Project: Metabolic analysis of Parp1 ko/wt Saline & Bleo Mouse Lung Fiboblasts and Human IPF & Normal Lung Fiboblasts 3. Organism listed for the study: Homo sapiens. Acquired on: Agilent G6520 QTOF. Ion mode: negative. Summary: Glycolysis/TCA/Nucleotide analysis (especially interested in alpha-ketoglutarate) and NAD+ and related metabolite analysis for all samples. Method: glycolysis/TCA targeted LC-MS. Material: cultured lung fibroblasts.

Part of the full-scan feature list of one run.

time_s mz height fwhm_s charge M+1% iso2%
1101 285.101 7.8e2 11 - - -
1102 782.003 6.0e2 8 - - -
1102 344.033 5.8e2 15 - - -
1103 196.907 8.6e2 17 - - -
1103 347.061 5.9e2 8 - - -
1104 156.991 1.3e3 17 - - -
1104 176.841 9.8e2 57 - - -
1106 132.895 1.3e3 8 - - -
1106 137.891 8.1e2 18 - - -
1107 195.905 1.3e3 18 - - -
1107 633.124 9.1e2 17 1 44 -
1107 233.926 7.1e2 6 - - -
1108 305.067 1.5e3 7 2 34 -
1108 176.894 1.1e3 16 - - -
1109 284.265 1.0e3 31 - - -
1109 1005.976 7.8e2 9 - - -
1109 253.218 7.4e2 31 - - -
1109 246.888 7.2e2 19 - - -
1109 1007.995 6.9e2 51 - - -
1110 1042.040 1.5e3 201 - - -
1110 1176.233 1.5e3 45 - - -
1110 984.003 1.4e3 60 - - -
1110 132.937 1.2e3 18 - - -
1110 978.977 9.1e2 76 - - -
1110 601.318 7.9e2 15 - - -
1110 234.923 6.6e2 8 - - -
1111 192.956 1.1e3 43 - - -
1111 176.044 9.2e2 54 - - -
1111 194.046 6.7e2 17 - - -
1112 755.983 1.3e3 110 - - -
1112 1063.021 9.7e2 49 - - -
1112 92.928 6.2e2 31 - - -
1112 150.941 6.1e2 11 - - -
1113 487.285 8.6e2 30 - - -
1113 299.005 8.2e2 14 - - -
1114 233.921 7.2e2 11 - - -
1115 288.906 9.5e2 12 - - -
1117 192.905 8.8e2 16 - - -
1117 168.834 5.9e2 16 - - -
1118 178.841 1.1e3 71 - - -
1119 420.005 1.2e3 14 - - -
1119 94.980 6.1e2 43 - - -
1120 116.967 1.1e3 27 - - -
1120 325.019 6.5e2 6 - - -
1121 1080.008 7.9e2 91 - - -
1121 172.831 7.9e2 22 - - -
1121 437.978 7.1e2 19 - - -
1122 435.980 1.5e3 15 - - -
1122 172.828 7.3e2 11 - - -
1122 171.830 6.8e2 8 - - -
1123 384.033 1.2e3 17 - - -
1123 248.042 9.5e2 12 - - -
1124 495.112 1.3e3 17 - - -
1124 259.020 8.5e2 43 - - -
1125 171.137 1.1e3 20 - - -
1125 152.937 9.3e2 22 - - -
1125 479.138 8.4e2 18 - - -
1125 275.089 6.4e2 13 - - -
1126 984.009 1.0e3 10 - - -
1126 168.836 6.9e2 21 - - -
1126 171.102 6.4e2 13 - - -
1127 121.029 7.6e2 8 - - -
1127 284.268 7.4e2 14 - - -
1127 325.014 7.0e2 12 - - -
1127 209.933 6.4e2 31 - - -
1128 299.010 8.2e2 14 - - -
1129 223.019 8.5e2 45 - - -
1131 170.831 1.1e3 32 - - -
1131 1005.970 1.1e3 67 - - -
1131 241.217 1.0e3 117 - - -
1131 115.075 9.1e2 16 - - -
1131 78.958 6.4e2 11 - - -
1132 116.970 1.1e3 9 - - -
1132 253.215 6.2e2 12 - - -
1134 136.862 1.3e3 6 - - -
1134 983.995 1.3e3 9 - - -
1135 230.021 1.5e3 14 - - -
1135 155.946 7.6e2 38 - - -
1135 693.971 6.5e2 44 - - -
1136 136.889 1.0e3 5 - - -
1136 288.906 1.0e3 15 - - -
1137 285.099 1.2e3 25 - - -
1137 171.137 7.8e2 13 - - -
1138 178.839 8.9e2 13 - - -
1138 284.265 7.7e2 19 - - -
1138 193.052 7.5e2 37 - - -
1139 299.004 6.6e2 5 - - -
1140 369.021 8.8e2 14 - - -
1140 274.051 8.2e2 27 - - -
1140 248.882 6.0e2 32 - - -
1141 487.282 8.6e2 38 - - -
1141 152.939 7.5e2 8 - - -
1141 303.081 6.3e2 7 - - -
1141 404.995 5.8e2 12 - - -
1142 420.969 8.9e2 13 - - -
1142 939.998 7.5e2 41 - - -
1142 155.943 7.4e2 11 - - -
1144 258.920 1.0e3 26 - - -
1144 176.981 9.2e2 7 - - -
1144 136.889 8.8e2 16 - - -
